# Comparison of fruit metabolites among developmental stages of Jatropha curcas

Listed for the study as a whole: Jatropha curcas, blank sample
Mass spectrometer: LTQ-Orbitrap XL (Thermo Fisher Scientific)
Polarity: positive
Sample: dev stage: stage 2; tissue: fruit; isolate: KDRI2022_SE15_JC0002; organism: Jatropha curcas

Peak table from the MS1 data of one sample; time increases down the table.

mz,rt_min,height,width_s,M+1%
446.733,5.33,3.6e5,7,-
185.069,5.33,1.3e5,7,-
176.882,5.33,1.3e5,9,-
829.393,5.33,8.9e4,7,74
196.868,5.36,6.1e5,7,-
522.645,5.36,4.2e5,7,-
388.720,5.36,4.1e5,7,-
370.748,5.36,3.1e5,7,-
350.764,5.36,2.4e5,7,-
454.709,5.36,2.1e5,7,-
429.240,5.36,1.7e5,27,23
287.162,5.36,8.5e4,14,-
198.867,5.36,8.0e4,7,-
468.703,5.36,7.7e4,7,-
382.763,5.39,5.6e5,9,-
472.681,5.39,4.5e5,5,-
556.642,5.39,4.4e5,7,-
1139.653,5.39,4.1e5,29,73
321.219,5.39,3.6e5,26,16
638.606,5.39,3.4e5,7,-
280.830,5.39,2.8e5,9,-
722.567,5.39,2.5e5,7,-
364.791,5.39,2.4e5,7,-
724.565,5.39,2.2e5,7,-
806.529,5.39,2.1e5,7,-
448.753,5.39,1.7e5,9,-
808.527,5.39,1.6e5,7,-
293.188,5.39,1.4e5,24,18
201.089,5.39,1.3e5,15,-
209.105,5.39,1.0e5,26,-
164.074,5.39,9.3e4,14,-
189.052,5.39,9.3e4,12,-
335.198,5.39,9.2e4,24,-
307.167,5.39,8.3e4,10,-
384.762,5.39,8.2e4,7,-
223.073,5.39,8.1e4,10,-
237.089,5.39,7.5e4,10,-
265.120,5.39,6.9e4,22,-
251.104,5.39,6.7e4,12,-
366.790,5.39,6.4e4,7,-
632.649,5.42,6.1e5,7,-
716.611,5.42,5.1e5,7,-
550.686,5.42,4.6e5,7,-
466.725,5.42,4.2e5,7,-
634.647,5.42,3.6e5,7,-
800.572,5.42,3.5e5,8,-
802.570,5.42,3.3e5,7,-
718.609,5.42,3.2e5,7,-
106.951,5.42,2.6e5,9,-
892.489,5.42,1.8e5,5,-
532.714,5.42,1.7e5,7,-
700.637,5.42,1.4e5,7,-
616.675,5.42,1.4e5,7,-
534.712,5.42,8.8e4,5,-
552.684,5.42,8.5e4,7,-
274.873,5.45,6.3e5,11,-
190.912,5.45,4.1e5,15,-
884.534,5.45,2.6e5,7,-
886.532,5.45,2.2e5,7,-
276.871,5.45,1.4e5,11,-
840.574,5.45,1.3e5,5,-
714.632,5.45,1.1e5,5,-
883.554,5.45,1.0e5,5,-
757.611,5.45,9.1e4,5,-
647.237,5.45,8.7e4,18,31
1008.500,5.45,6.7e4,9,-
358.835,5.48,4.1e5,11,-
442.796,5.48,3.8e5,11,-
526.758,5.48,3.7e5,9,-
610.719,5.48,2.3e5,9,-
694.681,5.48,2.1e5,9,-
778.642,5.48,2.0e5,9,-
862.604,5.48,1.8e5,9,-
528.756,5.48,1.7e5,9,-
696.678,5.48,1.6e5,9,-
444.794,5.48,1.3e5,9,-
864.602,5.48,1.3e5,9,-
787.628,5.48,1.3e5,6,66
780.640,5.48,1.2e5,9,-
946.565,5.48,1.2e5,9,-
744.648,5.48,1.2e5,8,-
612.717,5.48,1.2e5,9,-
871.590,5.48,1.1e5,6,64
360.833,5.48,1.1e5,11,-
948.563,5.48,1.0e5,9,-
745.647,5.48,9.7e4,9,60
830.608,5.48,8.7e4,6,38
290.841,5.48,7.9e4,11,-
870.590,5.48,7.1e4,6,-
208.889,5.48,7.0e4,11,-
206.880,5.48,6.6e4,13,-
702.667,5.48,6.3e4,6,-
336.949,5.50,4.6e5,8,-
458.866,5.50,3.1e5,8,-
542.827,5.50,2.4e5,8,-
374.905,5.50,2.2e5,8,-
626.789,5.50,1.8e5,8,-
710.750,5.50,1.7e5,8,-
794.712,5.50,1.7e5,8,-
878.673,5.50,1.3e5,8,-
